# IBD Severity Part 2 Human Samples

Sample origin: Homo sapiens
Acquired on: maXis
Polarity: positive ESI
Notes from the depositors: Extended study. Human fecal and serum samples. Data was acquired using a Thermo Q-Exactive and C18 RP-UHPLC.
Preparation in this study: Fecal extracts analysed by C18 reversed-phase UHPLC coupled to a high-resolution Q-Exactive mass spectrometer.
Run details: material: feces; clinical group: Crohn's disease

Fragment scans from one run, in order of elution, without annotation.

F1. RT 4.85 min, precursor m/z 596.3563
m/z (Th): 468.240,467.238,593.322,470.267,300.143,469.244,299.141,466.234,594.327,345.184,180.102,301.151,344.173,471.265,346.183,592.319,343.162,472.273,293.190
rel. int.: 100.0,59.1,36.5,33.7,23.1,21.2,15.8,13.2,13.0,11.2,7.7,7.5,6.5,5.4,4.1,3.4,2.7,2.5,2.1

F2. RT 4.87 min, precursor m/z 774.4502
m/z (Th): 774.443,649.357,357.182,650.364,482.265,180.104,483.264,358.189,471.271,157.087,470.275,484.274,288.923,651.369,345.186,649.278,485.253,595.339,296.134,411.231,526.217,548.741,518.952,561.309,644.003,694.970
rel. int.: 100.0,27.4,22.1,17.2,13.6,7.3,6.8,5.7,3.6,3.5,3.5,3.2,2.8,2.7,2.5,2.4,2.1,2.0,1.9,1.8,1.8,1.6,1.6,1.6,1.6,1.6

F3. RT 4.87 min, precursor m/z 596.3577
m/z (Th): 468.242,467.239,470.268,593.327,300.141,469.245,345.183,466.235,596.354,301.147,344.173,180.104,471.272,299.140,594.327,346.184,592.331,343.167,472.284,285.166,83.086,166.088,302.143,347.172,126.089,304.175,577.251,84.067
rel. int.: 100.0,59.9,46.4,33.8,30.6,27.2,22.4,19.9,15.8,14.4,12.0,11.4,10.1,9.4,7.4,7.0,6.5,6.0,4.9,3.8,3.2,3.2,3.2,2.8,2.8,2.7,2.7,2.4

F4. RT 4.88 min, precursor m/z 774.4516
m/z (Th): 774.445,649.361,357.182,650.366,482.263,470.264,180.105,483.268,651.380,471.275,591.326,358.188,157.084,661.321,305.190,622.028,650.308,338.141,345.173,443.029,648.536,479.246,420.974,471.518,649.265
rel. int.: 100.0,35.2,22.9,16.3,13.4,5.3,4.2,4.0,3.1,2.5,1.8,1.7,1.7,1.6,1.5,1.2,1.2,1.1,1.1,1.1,1.1,1.1,1.0,1.0,1.0

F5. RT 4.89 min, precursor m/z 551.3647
m/z (Th): 426.276,551.360,301.192,427.280,300.186,302.195,428.279,180.102,425.263,299.177,424.262
rel. int.: 100.0,51.3,44.7,30.5,10.4,7.9,4.0,3.4,2.7,2.4,2.1

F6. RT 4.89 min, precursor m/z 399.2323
m/z (Th): 168.103,107.050,108.082,169.108,275.174,150.092,252.091,180.103,115.965,214.122,233.167,274.149,276.947,167.090,109.084,116.072,108.052,126.091,294.192,122.094
rel. int.: 100.0,50.5,37.5,14.3,11.7,9.5,8.0,7.7,7.4,7.2,7.0,7.0,5.7,5.1,4.9,4.3,4.0,4.0,3.9,3.8

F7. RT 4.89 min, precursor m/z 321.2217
m/z (Th): 136.113,196.134,108.081,178.130,126.096,121.089,229.075,123.101,96.084,137.119,195.118
rel. int.: 100.0,48.7,15.6,8.1,7.8,7.3,6.7,6.6,5.5,5.2,5.0

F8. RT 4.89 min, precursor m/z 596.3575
m/z (Th): 470.264,468.243,345.181,467.235,471.268,593.323,343.162,300.143,596.355,469.249,180.101,594.344,344.175,301.143,346.183,303.137,466.241,472.262,299.150,470.157,126.095,497.598,556.295,272.149,332.123,285.121,307.171,539.122
rel. int.: 100.0,68.5,49.9,40.1,28.5,25.5,19.1,17.4,17.0,14.3,13.6,12.9,12.8,10.1,9.3,8.6,7.3,6.6,6.1,6.1,5.6,5.1,5.1,4.6,4.5,4.5,4.5,4.5

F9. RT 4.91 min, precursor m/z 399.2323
m/z (Th): 168.103,107.050,108.082,150.094,274.145,169.103,180.103,233.168,108.054,240.099,170.105,166.093,77.037,366.299,109.089,151.097,275.185,224.056,234.176
rel. int.: 100.0,49.8,45.8,22.3,9.1,7.7,7.1,6.5,5.4,3.9,3.4,3.3,3.3,3.2,3.0,2.9,2.9,2.7,2.7

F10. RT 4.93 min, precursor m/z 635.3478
m/z (Th): 331.165,202.085,332.165,635.343,180.101,329.152,327.164,345.149,148.075,327.126,346.149,204.068,328.170,277.117,206.086,335.128,305.156,527.211,378.128,203.090,348.159,330.140,459.961,343.165,347.157,514.708,602.030
rel. int.: 100.0,37.0,26.3,19.7,15.4,11.2,10.2,9.6,7.8,7.7,7.2,6.2,5.6,5.1,4.2,4.1,3.6,3.6,3.5,3.5,3.4,3.3,3.2,3.2,2.8,2.7,2.7

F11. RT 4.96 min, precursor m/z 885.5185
m/z (Th): 885.507,883.495,593.336,760.425,592.320,881.469,468.253,594.314,617.330,591.311,593.273,611.147,677.347,520.124,615.324
rel. int.: 100.0,18.8,15.6,9.7,9.5,7.2,7.0,6.9,6.6,6.4,5.5,5.2,5.2,4.8,4.8

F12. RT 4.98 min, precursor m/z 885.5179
m/z (Th): 885.511,883.496,593.341,760.411,591.318,468.262,882.496,343.176,594.345,618.326,535.052,469.262,595.349
rel. int.: 100.0,20.9,16.2,7.2,5.6,4.6,4.4,3.9,3.5,3.4,3.3,3.3,3.2

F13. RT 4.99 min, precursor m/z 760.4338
m/z (Th): 343.166,760.428,468.248,344.171,469.257,456.258,472.257,180.104,758.411,470.238,251.112,345.140,418.870,361.172,500.203,467.232,644.000,347.177
rel. int.: 100.0,60.0,48.0,19.8,13.9,8.6,5.9,5.0,4.8,3.7,3.6,3.5,3.4,3.2,3.0,3.0,2.9,2.8

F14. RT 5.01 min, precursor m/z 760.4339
m/z (Th): 343.166,760.428,468.249,469.250,344.168,456.250,470.257,456.206,345.167,758.399,758.369,520.048,226.951,457.244,721.238,416.226,677.954
rel. int.: 100.0,96.9,92.0,24.2,17.9,12.1,7.2,6.0,5.2,5.2,3.4,3.3,3.2,3.1,3.0,2.9,2.9

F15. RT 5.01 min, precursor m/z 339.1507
m/z (Th): 180.103,226.038,208.029,244.056,138.093,242.071,333.111,295.204,235.131,83.088,256.051,206.052,181.104,238.042,166.085,126.092,136.114,246.117,280.043,240.056,254.067,125.023
rel. int.: 100.0,21.2,19.1,10.2,9.7,6.1,6.0,5.9,5.8,5.7,5.6,5.5,5.5,5.2,5.1,4.9,4.9,4.8,4.8,4.8,4.6,4.5

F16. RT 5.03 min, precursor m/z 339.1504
m/z (Th): 180.103,208.028,244.050,226.040,108.082,224.057,181.106,182.114,120.083,238.037,83.085,168.066,256.051,276.203,204.041,320.106
rel. int.: 100.0,26.5,21.4,17.7,12.2,11.5,10.8,10.4,9.8,8.7,8.5,7.4,6.8,5.7,5.5,5.5

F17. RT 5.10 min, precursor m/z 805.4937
m/z (Th): 513.310,305.186,180.103,209.130,501.309,514.309,306.187,148.112,502.310,388.226,181.107,293.189,165.138,622.038,639.305,503.317,598.361,516.329,149.116,192.106,303.165,389.234,498.259,210.139,515.307,597.374
rel. int.: 100.0,61.5,45.5,32.6,32.4,32.3,12.0,10.0,9.2,8.3,6.9,5.5,5.1,4.0,3.4,3.2,2.9,2.7,2.6,2.4,2.3,2.3,2.2,2.0,2.0,2.0

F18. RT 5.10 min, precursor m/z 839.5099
m/z (Th): 839.504,547.330,548.333,714.426,422.249,521.308,194.127,715.425,775.396,837.491,590.383,551.256,751.881
rel. int.: 100.0,43.1,25.2,14.1,12.5,11.1,8.3,7.7,6.6,6.3,5.1,5.0,5.0

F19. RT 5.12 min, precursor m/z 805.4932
m/z (Th): 513.307,180.103,305.187,209.130,501.308,514.309,148.112,388.221,502.309,306.185,515.311,293.187,181.106,192.104,210.132,307.198,503.310,389.226,149.116
rel. int.: 100.0,58.7,58.6,38.3,23.8,22.8,9.8,9.6,7.7,7.5,6.7,4.7,4.3,4.0,3.9,3.8,3.5,2.9,2.4

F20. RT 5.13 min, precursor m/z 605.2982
m/z (Th): 301.156,180.103,287.139,302.161,305.151,245.127,181.101,239.093,315.171,293.158,308.908,242.120,461.209,316.161,464.143,194.120,301.112,481.213
rel. int.: 100.0,44.8,20.4,15.1,15.1,6.8,4.1,3.8,3.8,3.6,3.5,3.3,3.1,3.0,2.9,2.8,2.8,2.8

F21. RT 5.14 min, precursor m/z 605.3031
m/z (Th): 301.155,180.102,287.140,305.150,302.165,126.092,315.163,303.159,347.158,462.223,316.168
rel. int.: 100.0,54.7,16.0,13.8,11.5,7.9,6.5,6.4,3.5,3.3,3.2

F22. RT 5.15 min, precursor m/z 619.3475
m/z (Th): 540.006,477.991,558.017,475.995,393.970,455.992,415.975,331.954,413.976,541.008,457.985,351.960,589.303,269.940,391.975,416.960,289.944,478.989,291.943,353.959,290.931,349.966,452.249,395.969,464.222,559.019,494.009,619.347,125.994,466.232,520.006,602.019,373.959,465.225,168.002
rel. int.: 100.0,32.0,25.9,18.6,14.6,11.9,10.7,9.1,7.4,6.6,6.1,4.1,3.8,3.3,3.3,3.3,3.1,3.1,2.9,2.8,2.7,2.7,2.7,2.6,2.5,2.5,2.4,2.3,2.3,2.3,2.2,2.2,2.1,2.1,2.1

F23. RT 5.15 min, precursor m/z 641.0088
m/z (Th): 305.187,180.100,453.687,602.026,622.025,348.234,519.215,516.238,623.292,500.251,552.715,512.837
rel. int.: 100.0,92.5,47.3,45.2,45.2,42.6,38.8,38.3,37.2,36.2,33.5,31.9

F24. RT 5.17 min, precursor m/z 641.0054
m/z (Th): 602.019,303.172,612.982,432.221,351.139,402.240,518.250,293.181,345.171,627.350,639.304,222.108
rel. int.: 100.0,65.4,56.6,49.7,45.9,43.4,43.4,42.8,42.1,42.1,39.0,36.5

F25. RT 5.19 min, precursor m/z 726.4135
m/z (Th): 309.148,180.104,305.188,310.142,434.223,435.229,422.231,306.187,655.257,482.849,159.119,181.120,311.158,602.299,617.323
rel. int.: 100.0,48.6,15.9,15.1,14.3,9.6,7.9,6.7,6.6,6.3,5.7,5.7,5.5,5.2,5.1

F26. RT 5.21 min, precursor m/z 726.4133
m/z (Th): 309.144,180.102,434.228,310.148,595.350,181.111,279.122,423.219,305.180,311.147,617.326,422.234,522.827,644.334
rel. int.: 100.0,41.0,13.2,12.0,6.0,5.5,5.4,4.9,4.6,4.3,3.8,3.6,3.4,3.2

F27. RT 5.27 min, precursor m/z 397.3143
m/z (Th): 359.250,115.963,188.927
rel. int.: 100.0,98.7,91.2

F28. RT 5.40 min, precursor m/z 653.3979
m/z (Th): 236.129,361.214,237.131,362.219,194.120,301.157,176.111,301.191,293.184,595.335,218.123
rel. int.: 100.0,25.6,15.7,6.0,4.8,4.6,3.5,3.5,2.8,2.3,2.0

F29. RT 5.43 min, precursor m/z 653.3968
m/z (Th): 236.130,361.213,237.135,362.215,301.163,168.102,126.094,134.096,238.136,176.115,596.351
rel. int.: 100.0,33.8,13.4,9.5,3.4,3.0,2.7,2.3,2.1,2.1,2.0

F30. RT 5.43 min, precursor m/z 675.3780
m/z (Th): 383.197,617.330,618.335,384.199,492.249,315.167,180.106,327.161,493.253,307.125,619.333,258.117,281.168,138.091,349.143,385.218
rel. int.: 100.0,58.4,20.6,20.3,15.2,13.1,12.7,10.4,5.9,5.7,5.7,5.4,5.4,4.8,4.7,4.5

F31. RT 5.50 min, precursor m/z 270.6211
m/z (Th): 106.088,256.260,88.075,70.066,102.094,85.103,84.959,230.250,212.242
rel. int.: 100.0,82.5,35.2,21.8,21.3,18.2,16.6,15.1,13.7

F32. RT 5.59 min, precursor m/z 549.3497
m/z (Th): 180.103,257.166,134.098,181.106,258.169,120.082,126.093,424.261,305.185,132.081,245.165,255.154,299.176,138.094,150.092,135.100
rel. int.: 100.0,48.5,19.6,12.2,7.2,5.0,4.2,3.8,3.4,3.4,2.9,2.8,2.7,2.6,2.6,2.1

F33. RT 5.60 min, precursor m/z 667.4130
m/z (Th): 250.144,375.233,622.026,251.145,232.134,376.228,592.165
rel. int.: 100.0,23.3,12.3,11.4,5.9,5.9,4.9

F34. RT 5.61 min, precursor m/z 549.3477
m/z (Th): 180.103,257.166,134.097,181.107,258.171,299.175,126.091,135.102,124.076,132.085,305.185,424.261,133.089,245.163
rel. int.: 100.0,34.6,20.1,11.6,7.2,4.6,4.4,4.0,3.4,3.2,2.9,2.5,2.2,2.0

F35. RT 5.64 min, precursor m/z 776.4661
m/z (Th): 484.281,180.102,485.282,305.185,181.108,359.192,157.085,360.195,486.284,486.199,303.172,373.911,482.258,622.023,644.019
rel. int.: 100.0,78.7,28.8,20.4,11.9,11.6,8.8,8.6,6.4,3.9,3.7,3.4,3.4,3.2,2.9

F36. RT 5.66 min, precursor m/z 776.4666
m/z (Th): 484.282,180.103,485.285,305.185,181.107,359.197,486.287,360.199,306.190
rel. int.: 100.0,71.3,33.7,17.8,8.3,8.2,5.2,3.8,3.5

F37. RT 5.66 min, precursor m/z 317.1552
m/z (Th): 180.103,222.043,242.073,204.035,224.060,181.107,206.050,134.097,240.056,126.093,258.063,124.078,136.115,120.085,138.092,166.016,273.123,270.920,149.060,304.177,233.088,294.915
rel. int.: 100.0,24.7,21.8,15.6,15.2,14.9,13.3,12.4,10.4,9.0,8.9,8.4,7.2,6.4,5.9,5.4,5.4,4.9,4.6,4.4,4.2,4.2

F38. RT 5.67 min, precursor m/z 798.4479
m/z (Th): 798.442,494.261,506.261,495.265,507.272,522.236,315.169,508.272,382.181,327.173,381.179,202.084,796.425,508.214,216.103,524.236,604.411,471.260
rel. int.: 100.0,78.3,48.4,30.3,14.1,13.5,11.8,11.5,9.6,9.1,8.3,8.2,6.9,6.3,5.7,5.3,5.3,4.7

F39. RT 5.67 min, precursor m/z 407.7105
m/z (Th): 180.104,168.103,397.142,379.157,361.146,331.135,108.082,181.103,367.159,150.094,293.181,349.147,254.072,370.893,385.138,242.073,359.196,213.126,170.107,343.134,83.088,206.047,405.228,224.054
rel. int.: 100.0,41.1,20.6,14.7,13.8,12.6,9.6,8.1,8.0,7.7,6.8,6.6,5.9,5.7,5.7,5.6,5.6,5.3,5.2,5.0,4.8,4.6,4.2,4.0

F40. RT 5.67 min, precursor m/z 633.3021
m/z (Th): 345.145,365.141,454.203,367.154,349.143,347.126,508.216,180.104,329.114,510.225,346.152,330.122,455.202,511.231,509.211,369.130,331.129,385.148,361.140,366.155,508.851,348.140,359.130,403.150,466.233,472.217
rel. int.: 100.0,20.8,16.3,14.1,11.9,11.7,11.6,10.5,10.1,8.9,6.5,5.2,5.1,3.7,3.5,3.3,3.0,2.9,2.6,2.3,2.2,2.1,2.1,2.1,2.0,2.0
